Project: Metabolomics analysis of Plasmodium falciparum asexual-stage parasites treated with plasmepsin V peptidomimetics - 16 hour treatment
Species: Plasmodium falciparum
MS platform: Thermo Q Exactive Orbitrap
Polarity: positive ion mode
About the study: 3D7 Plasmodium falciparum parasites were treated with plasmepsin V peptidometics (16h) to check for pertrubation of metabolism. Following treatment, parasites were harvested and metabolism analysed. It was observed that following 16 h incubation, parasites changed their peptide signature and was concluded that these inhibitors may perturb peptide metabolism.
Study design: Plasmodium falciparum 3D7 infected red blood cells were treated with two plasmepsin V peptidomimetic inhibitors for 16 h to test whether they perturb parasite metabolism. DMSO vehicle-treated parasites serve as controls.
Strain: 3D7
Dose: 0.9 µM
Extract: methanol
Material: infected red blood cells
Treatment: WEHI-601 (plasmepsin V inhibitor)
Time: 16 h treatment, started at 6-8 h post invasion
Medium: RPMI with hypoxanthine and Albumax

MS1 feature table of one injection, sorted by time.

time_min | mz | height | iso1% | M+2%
12.72 | 332.008 | 1.5e5 | - | -
12.72 | 212.055 | 1.4e5 | - | -
12.72 | 340.327 | 1.0e5 | - | -
12.72 | 288.019 | 7.0e4 | - | -
12.72 | 415.150 | 6.3e4 | - | -
12.72 | 247.166 | 6.3e4 | - | -
12.72 | 535.064 | 6.1e4 | - | -
12.72 | 797.246 | 5.2e4 | - | -
12.74 | 393.168 | 2.0e5 | - | -
12.74 | 212.129 | 1.8e5 | - | -
12.74 | 182.108 | 1.4e5 | - | -
12.74 | 119.049 | 1.2e5 | - | -
12.74 | 182.049 | 9.4e4 | - | -
12.74 | 201.016 | 8.6e4 | - | -
12.74 | 400.243 | 7.9e4 | - | -
12.74 | 453.277 | 7.2e4 | - | -
12.74 | 227.213 | 6.4e4 | - | -
12.74 | 234.108 | 6.1e4 | - | -
12.74 | 182.059 | 5.5e4 | - | -
12.74 | 213.177 | 5.2e4 | - | -
12.74 | 393.311 | 5.1e4 | - | -
12.75 | 429.100 | 2.5e5 | 26 | -
12.75 | 182.064 | 1.1e5 | - | -
12.75 | 183.101 | 4.5e4 | - | -
12.75 | 164.063 | 4.2e4 | - | -
12.77 | 366.132 | 2.1e5 | - | -
12.77 | 632.155 | 1.3e5 | - | -
12.77 | 407.117 | 9.1e4 | - | -
12.77 | 222.998 | 6.1e4 | - | -
12.77 | 327.008 | 5.9e4 | - | -
12.77 | 640.187 | 4.6e4 | - | -
12.77 | 716.136 | 4.3e4 | - | -
12.77 | 91.054 | 4.3e4 | - | -
12.77 | 193.143 | 3.9e4 | - | -
12.78 | 363.154 | 3.7e5 | 32 | -
12.78 | 123.044 | 2.0e5 | - | -
12.78 | 437.131 | 1.4e5 | - | -
12.78 | 221.040 | 1.0e5 | - | -
12.78 | 513.083 | 9.7e4 | - | -
12.78 | 451.082 | 8.5e4 | - | -
12.78 | 222.035 | 8.4e4 | - | -
12.78 | 88.075 | 6.8e4 | - | -
12.78 | 210.097 | 5.7e4 | - | -
12.78 | 160.181 | 4.5e4 | - | -
12.80 | 331.755 | 1.5e5 | 33 | -
12.80 | 191.102 | 1.3e5 | - | -
12.80 | 175.119 | 6.3e4 | - | -
12.80 | 362.144 | 5.6e4 | - | -
12.80 | 213.123 | 5.3e4 | - | -
12.82 | 147.044 | 1.4e5 | - | -
12.82 | 264.000 | 7.5e4 | - | -
12.82 | 212.122 | 7.4e4 | - | -
12.82 | 428.090 | 6.3e4 | - | -
12.82 | 182.068 | 5.9e4 | - | -
12.82 | 182.103 | 5.5e4 | - | -
12.82 | 193.095 | 5.3e4 | - | -
12.82 | 340.314 | 4.9e4 | - | -
12.82 | 248.112 | 4.7e4 | - | -
12.82 | 631.144 | 4.2e4 | - | -
12.83 | 182.112 | 6.7e4 | - | -
12.83 | 242.019 | 6.6e4 | - | -
12.83 | 384.126 | 5.9e4 | - | -
12.83 | 813.681 | 5.8e4 | - | -
12.83 | 433.167 | 4.8e4 | - | -
12.83 | 477.991 | 4.6e4 | - | -
12.83 | 412.795 | 4.3e4 | - | -
12.85 | 318.129 | 1.7e5 | - | -
12.85 | 104.070 | 1.7e5 | - | -
12.85 | 117.054 | 1.5e5 | - | -
12.87 | 212.061 | 1.2e5 | - | -
12.87 | 361.658 | 3.7e4 | - | -
12.88 | 260.149 | 1.8e5 | - | -
12.88 | 340.178 | 7.6e4 | - | -
12.88 | 456.351 | 7.3e4 | - | -
12.88 | 173.081 | 5.3e4 | - | -
12.88 | 227.212 | 5.3e4 | - | -
12.88 | 221.113 | 4.6e4 | - | -
12.88 | 212.012 | 4.0e4 | - | -
12.90 | 386.134 | 1.0e5 | - | -
12.90 | 167.107 | 3.9e4 | - | -
12.90 | 145.049 | 3.8e4 | - | -
12.90 | 231.185 | 3.7e4 | - | -
12.91 | 227.219 | 5.1e4 | - | -
12.91 | 453.238 | 4.9e4 | - | -
12.93 | 158.154 | 5.7e4 | - | -
12.93 | 330.073 | 4.7e4 | - | -
12.93 | 446.261 | 4.6e4 | - | -
12.93 | 596.216 | 3.9e4 | - | -
12.95 | 175.107 | 2.4e5 | - | -
12.95 | 223.634 | 6.9e4 | - | -
12.95 | 318.899 | 3.7e4 | - | -
12.95 | 213.016 | 3.7e4 | - | -
12.96 | 261.108 | 1.9e5 | - | -
12.96 | 296.917 | 4.8e4 | - | -
12.96 | 233.063 | 4.4e4 | - | -
12.96 | 289.048 | 4.0e4 | - | -
12.98 | 296.051 | 5.5e4 | - | -
12.98 | 303.166 | 4.5e4 | - | -
12.99 | 156.102 | 4.8e4 | - | -
12.99 | 88.075 | 4.6e4 | - | -
12.99 | 435.331 | 4.4e4 | - | -
13.01 | 203.103 | 5.6e4 | - | -
13.03 | 212.062 | 1.3e5 | - | -
13.03 | 238.092 | 1.1e5 | - | -
13.03 | 340.191 | 9.2e4 | 50 | -
13.03 | 176.091 | 7.8e4 | - | -
13.03 | 212.122 | 7.3e4 | - | -
13.03 | 190.107 | 6.2e4 | - | -
13.03 | 227.139 | 6.1e4 | - | -
13.03 | 260.073 | 5.4e4 | - | -
13.03 | 201.037 | 4.7e4 | - | -
13.03 | 223.019 | 4.0e4 | - | -
13.04 | 225.034 | 9.1e4 | - | -
13.04 | 312.116 | 6.5e4 | - | -
13.04 | 181.070 | 5.5e4 | - | -
13.04 | 162.929 | 3.9e4 | - | -
13.06 | 327.129 | 3.5e5 | 19 | -
13.06 | 196.081 | 8.8e4 | - | -
13.06 | 453.410 | 7.8e4 | - | -
13.06 | 227.199 | 6.9e4 | - | -
13.06 | 320.145 | 4.1e4 | - | -
13.06 | 617.220 | 4.1e4 | - | -
13.08 | 290.134 | 1.8e5 | 11 | -
13.08 | 212.129 | 1.0e5 | - | -
13.08 | 222.097 | 1.0e5 | - | -
13.08 | 178.071 | 9.5e4 | - | -
13.08 | 429.207 | 6.4e4 | - | -
13.08 | 246.108 | 6.3e4 | - | -
13.08 | 239.127 | 5.2e4 | - | -
13.08 | 462.850 | 4.4e4 | - | -
13.08 | 302.899 | 3.9e4 | - | -
13.09 | 401.176 | 2.2e5 | 15 | -
13.09 | 99.044 | 9.2e4 | - | -
13.09 | 204.086 | 8.6e4 | - | -
13.09 | 309.129 | 8.3e4 | - | -
13.09 | 267.048 | 7.8e4 | - | -
13.09 | 147.065 | 3.8e4 | - | -
13.11 | 292.102 | 3.4e5 | 15 | -
13.11 | 336.066 | 1.4e5 | - | -
13.11 | 150.026 | 6.3e4 | - | -
13.13 | 189.123 | 1.3e5 | - | -
13.13 | 224.113 | 1.2e5 | - | -
13.13 | 241.129 | 4.5e4 | - | -
13.13 | 412.796 | 3.7e4 | - | -
13.14 | 330.057 | 1.9e5 | 16 | -
13.14 | 188.035 | 6.8e4 | - | -
13.14 | 340.315 | 5.2e4 | - | -
13.14 | 246.133 | 4.8e4 | - | -
13.14 | 299.712 | 3.9e4 | - | -
13.16 | 276.195 | 8.4e4 | - | -
13.16 | 184.920 | 7.7e4 | - | -
13.16 | 212.055 | 7.6e4 | - | -
13.16 | 250.891 | 6.6e4 | - | -
13.16 | 340.179 | 5.3e4 | - | -
13.16 | 326.280 | 3.8e4 | - | -
13.17 | 280.091 | 6.7e4 | - | -
13.17 | 352.039 | 6.3e4 | - | -
13.17 | 229.093 | 5.6e4 | - | -
13.17 | 227.212 | 4.7e4 | - | -
13.19 | 167.034 | 2.6e5 | - | -
13.19 | 247.128 | 1.1e5 | - | -
13.19 | 204.009 | 7.2e4 | - | -
13.19 | 168.049 | 5.4e4 | - | -
13.19 | 232.129 | 3.8e4 | - | -
13.21 | 217.068 | 3.3e5 | - | -
13.21 | 270.119 | 7.7e4 | - | -
13.24 | 213.115 | 3.8e4 | - | -
13.24 | 177.054 | 3.7e4 | - | -
13.26 | 279.158 | 1.6e5 | 21 | -
13.26 | 335.063 | 9.0e4 | - | -
13.26 | 127.039 | 8.5e4 | - | -
13.26 | 236.180 | 5.3e4 | - | -
13.27 | 144.927 | 2.5e5 | - | -
13.27 | 296.065 | 6.6e4 | - | -
13.27 | 185.044 | 4.7e4 | - | -
13.29 | 233.042 | 3.2e5 | - | -
13.29 | 262.085 | 8.4e4 | - | -
13.29 | 278.092 | 5.6e4 | - | -
13.29 | 204.055 | 5.5e4 | - | -
13.29 | 199.100 | 5.4e4 | - | -
13.29 | 181.090 | 4.8e4 | - | -
13.29 | 199.069 | 4.7e4 | - | -
13.29 | 414.140 | 4.4e4 | - | -
13.29 | 134.045 | 4.3e4 | - | -
13.29 | 397.131 | 4.2e4 | - | -
13.29 | 211.133 | 3.8e4 | - | -
13.31 | 392.033 | 6.3e4 | - | -
13.31 | 340.315 | 5.5e4 | - | -
13.31 | 488.177 | 5.3e4 | - | -
13.31 | 234.096 | 4.8e4 | - | -
13.31 | 255.026 | 3.7e4 | - | -
13.32 | 160.901 | 1.3e5 | - | -
13.32 | 177.087 | 5.7e4 | - | -
13.34 | 370.049 | 2.3e5 | 9 | -
13.34 | 252.048 | 1.4e5 | - | -
13.34 | 408.008 | 6.5e4 | - | -
13.34 | 162.076 | 5.1e4 | - | -
13.34 | 426.047 | 4.8e4 | - | -
13.34 | 200.894 | 4.5e4 | - | -
13.34 | 414.015 | 3.8e4 | - | -
13.36 | 255.107 | 2.8e5 | - | -
13.36 | 145.049 | 1.6e5 | - | -
13.36 | 247.092 | 1.5e5 | - | -
13.36 | 386.025 | 1.0e5 | - | -
13.36 | 218.110 | 5.9e4 | - | -
13.36 | 226.128 | 4.4e4 | - | -
13.36 | 792.058 | 4.2e4 | - | -
13.36 | 94.929 | 4.0e4 | - | -
13.37 | 559.157 | 2.3e5 | 26 | 6
13.39 | 342.072 | 1.6e5 | - | -
13.39 | 212.177 | 4.6e4 | - | -
13.40 | 239.139 | 1.2e5 | - | -
13.40 | 300.165 | 8.5e4 | - | -
13.40 | 302.564 | 6.8e4 | - | -
13.40 | 383.216 | 6.8e4 | - | -
13.40 | 337.997 | 6.5e4 | - | -
13.40 | 242.123 | 6.4e4 | - | -
13.40 | 285.048 | 5.4e4 | - | -
13.40 | 701.490 | 5.3e4 | - | -
13.40 | 497.336 | 4.5e4 | - | -
13.40 | 1033.158 | 4.5e4 | - | -
13.42 | 708.078 | 2.0e5 | 43 | -
13.42 | 246.181 | 1.0e5 | - | -
13.42 | 257.152 | 9.1e4 | - | -
13.42 | 215.043 | 8.4e4 | - | -
13.42 | 175.119 | 6.2e4 | - | -
13.44 | 209.068 | 1.4e5 | - | -
13.44 | 697.086 | 9.1e4 | - | -
13.44 | 564.050 | 7.5e4 | - | -
13.44 | 1055.605 | 7.2e4 | - | -
13.44 | 263.052 | 7.2e4 | - | -
13.44 | 226.180 | 6.0e4 | - | -
13.44 | 1011.176 | 6.0e4 | - | -
13.44 | 499.227 | 5.5e4 | - | -
13.44 | 322.022 | 4.9e4 | - | -
13.45 | 352.116 | 2.0e5 | - | -
13.45 | 199.127 | 1.2e5 | - | -
13.45 | 716.065 | 1.1e5 | - | -
13.45 | 365.083 | 9.2e4 | - | -
13.45 | 88.075 | 6.3e4 | - | -
13.45 | 398.180 | 5.5e4 | - | -
13.45 | 220.106 | 4.7e4 | - | -
13.45 | 212.015 | 4.6e4 | - | -
13.47 | 212.129 | 2.3e5 | - | -
13.47 | 212.067 | 1.0e5 | - | -
13.47 | 705.575 | 1.0e5 | - | -
13.47 | 247.140 | 8.8e4 | - | -
13.47 | 702.570 | 8.5e4 | - | -
13.47 | 350.075 | 8.4e4 | - | -
13.47 | 327.007 | 6.1e4 | - | -
13.47 | 808.032 | 5.9e4 | - | -
13.48 | 725.053 | 1.2e5 | - | -
13.48 | 212.175 | 6.5e4 | - | -
13.48 | 814.685 | 3.9e4 | - | -
13.50 | 694.083 | 3.1e5 | 58 | -
13.50 | 675.105 | 3.1e5 | 61 | -
13.50 | 251.054 | 1.5e5 | - | -
13.50 | 236.080 | 1.4e5 | - | -
13.50 | 686.596 | 1.0e5 | - | -
13.50 | 1047.618 | 8.6e4 | - | -
13.50 | 1028.642 | 8.3e4 | - | -
13.50 | 1037.627 | 6.3e4 | - | -
13.50 | 154.134 | 6.0e4 | - | -
13.52 | 713.061 | 3.2e5 | 46 | -
13.52 | 166.050 | 3.0e5 | - | -
13.52 | 683.091 | 2.8e5 | 30 | -
13.52 | 705.074 | 2.1e5 | - | -
13.52 | 334.065 | 1.6e5 | - | -
13.52 | 1017.651 | 1.6e5 | 72 | -
13.52 | 97.029 | 1.5e5 | - | -
13.52 | 1033.625 | 1.0e5 | 86 | -
13.52 | 170.057 | 9.9e4 | - | -
13.52 | 713.562 | 9.8e4 | - | -
13.52 | 490.250 | 7.4e4 | - | -
13.52 | 400.243 | 7.1e4 | - | -
13.52 | 816.701 | 6.6e4 | - | -
13.53 | 1006.660 | 2.2e5 | 81 | -
13.53 | 1025.639 | 2.2e5 | 74 | -
13.53 | 585.165 | 1.7e5 | - | -
13.53 | 171.149 | 1.2e5 | - | -
13.53 | 995.667 | 1.2e5 | 87 | -
13.53 | 168.076 | 7.8e4 | - | -
13.53 | 1063.590 | 7.2e4 | - | -
13.53 | 374.100 | 5.5e4 | - | -
13.53 | 1029.141 | 4.5e4 | - | -
13.55 | 1014.648 | 2.7e5 | 69 | -
13.55 | 136.062 | 2.7e5 | - | -
13.55 | 104.070 | 2.0e5 | - | -
13.55 | 100.112 | 1.1e5 | - | -
13.55 | 599.399 | 8.0e4 | - | -
13.55 | 168.069 | 6.5e4 | - | -
13.55 | 1056.108 | 6.3e4 | - | -
13.55 | 665.058 | 4.1e4 | - | -
13.55 | 679.449 | 3.9e4 | - | -
13.56 | 703.073 | 3.1e5 | 49 | -
13.56 | 1044.617 | 1.7e5 | - | -
13.56 | 547.210 | 1.5e5 | - | -
13.56 | 1052.601 | 8.8e4 | - | -
13.56 | 824.007 | 7.2e4 | - | -
13.56 | 1034.625 | 7.1e4 | - | -
13.56 | 996.670 | 7.0e4 | - | -
13.56 | 97.025 | 6.1e4 | - | -
13.58 | 724.051 | 3.1e5 | - | -
13.58 | 349.117 | 2.6e5 | 14 | -
13.58 | 721.047 | 1.4e5 | - | -
13.58 | 683.594 | 1.4e5 | - | -
13.58 | 1036.627 | 1.3e5 | 77 | -
13.58 | 732.039 | 1.2e5 | 65 | -
13.58 | 244.092 | 9.8e4 | - | -
13.58 | 245.185 | 8.0e4 | - | -
13.58 | 724.554 | 7.9e4 | - | -
13.58 | 402.144 | 7.3e4 | - | -
13.58 | 721.550 | 5.7e4 | - | -
13.58 | 243.024 | 3.7e4 | - | -
13.59 | 740.026 | 2.6e5 | 40 | -
13.59 | 212.074 | 2.0e5 | - | -
13.59 | 205.118 | 1.3e5 | - | -
13.59 | 239.106 | 1.2e5 | - | -
13.59 | 161.096 | 1.1e5 | - | -
13.59 | 212.055 | 1.1e5 | - | -
13.59 | 1045.115 | 1.0e5 | - | -
13.59 | 215.094 | 9.9e4 | - | -
13.59 | 221.078 | 9.4e4 | - | -
13.59 | 251.164 | 7.8e4 | - | -
13.59 | 222.112 | 7.6e4 | - | -
13.59 | 221.000 | 6.4e4 | - | -
13.59 | 136.056 | 6.3e4 | - | -
13.59 | 187.107 | 6.3e4 | - | -
13.59 | 124.058 | 6.2e4 | - | -
13.61 | 338.182 | 1.5e5 | - | -
13.61 | 462.348 | 7.5e4 | - | -
13.61 | 392.286 | 6.2e4 | - | -
13.61 | 587.227 | 5.8e4 | - | -
13.63 | 219.047 | 9.2e4 | - | -
13.63 | 416.155 | 7.0e4 | - | -
13.63 | 221.059 | 6.4e4 | - | -
13.64 | 815.697 | 1.2e5 | - | -
13.64 | 359.237 | 5.7e4 | - | -
13.64 | 215.121 | 5.5e4 | - | -
13.66 | 233.113 | 1.6e5 | - | -
13.66 | 309.129 | 1.2e5 | - | -
13.66 | 906.129 | 7.7e4 | - | -
13.66 | 176.875 | 6.2e4 | - | -
13.67 | 179.055 | 2.7e5 | - | -
13.67 | 235.021 | 2.7e5 | - | -
13.67 | 207.072 | 9.5e4 | - | -
13.67 | 85.028 | 9.1e4 | - | -
13.67 | 286.149 | 6.6e4 | - | -
13.67 | 183.055 | 6.5e4 | - | -
13.67 | 88.075 | 5.5e4 | - | -
13.67 | 333.093 | 4.0e4 | - | -
13.69 | 185.090 | 2.6e5 | - | -
13.69 | 296.065 | 2.0e5 | - | -
13.69 | 241.129 | 1.5e5 | - | -
13.69 | 183.114 | 1.3e5 | - | -
13.69 | 212.133 | 1.2e5 | - | -
13.69 | 279.000 | 1.1e5 | - | -
13.69 | 272.977 | 1.1e5 | - | -
13.69 | 231.145 | 7.1e4 | - | -
13.69 | 257.003 | 5.1e4 | - | -
13.69 | 701.491 | 5.0e4 | - | -
13.71 | 284.079 | 9.4e4 | - | -
13.71 | 280.091 | 7.4e4 | - | -
13.72 | 214.128 | 8.8e4 | - | -
13.72 | 243.118 | 8.5e4 | - | -
13.72 | 813.681 | 7.2e4 | - | -
13.72 | 300.204 | 6.6e4 | - | -
13.72 | 221.071 | 6.0e4 | - | -
13.74 | 99.044 | 1.9e5 | - | -
13.74 | 231.116 | 1.0e5 | - | -
13.74 | 104.107 | 8.1e4 | - | -
13.74 | 224.043 | 7.7e4 | - | -
13.74 | 342.265 | 7.1e4 | - | -
13.75 | 340.191 | 7.2e4 | - | -
13.75 | 382.127 | 6.8e4 | - | -
13.75 | 329.005 | 6.0e4 | - | -
13.75 | 203.048 | 5.7e4 | - | -
13.75 | 340.314 | 5.1e4 | - | -
13.77 | 183.059 | 1.2e5 | - | -
13.77 | 779.845 | 7.8e4 | - | -
13.77 | 112.087 | 6.2e4 | - | -
13.77 | 389.151 | 6.1e4 | - | -
13.78 | 111.044 | 3.1e5 | - | -
13.78 | 332.090 | 2.4e5 | - | -
13.78 | 183.103 | 1.4e5 | - | -
13.78 | 183.118 | 1.2e5 | - | -
13.78 | 336.086 | 1.1e5 | - | -
13.78 | 202.117 | 9.3e4 | - | -
13.78 | 777.849 | 8.8e4 | - | -
13.78 | 117.054 | 7.5e4 | - | -
13.80 | 183.100 | 1.1e5 | - | -
13.80 | 130.058 | 1.1e5 | - | -
13.80 | 229.181 | 8.0e4 | - | -
13.80 | 87.044 | 7.3e4 | - | -
13.80 | 284.222 | 6.2e4 | - | -
13.80 | 332.257 | 5.4e4 | - | -
13.80 | 158.154 | 5.2e4 | - | -
13.82 | 263.073 | 2.7e5 | - | -
13.82 | 174.087 | 1.9e5 | - | -
13.82 | 511.075 | 9.5e4 | - | -
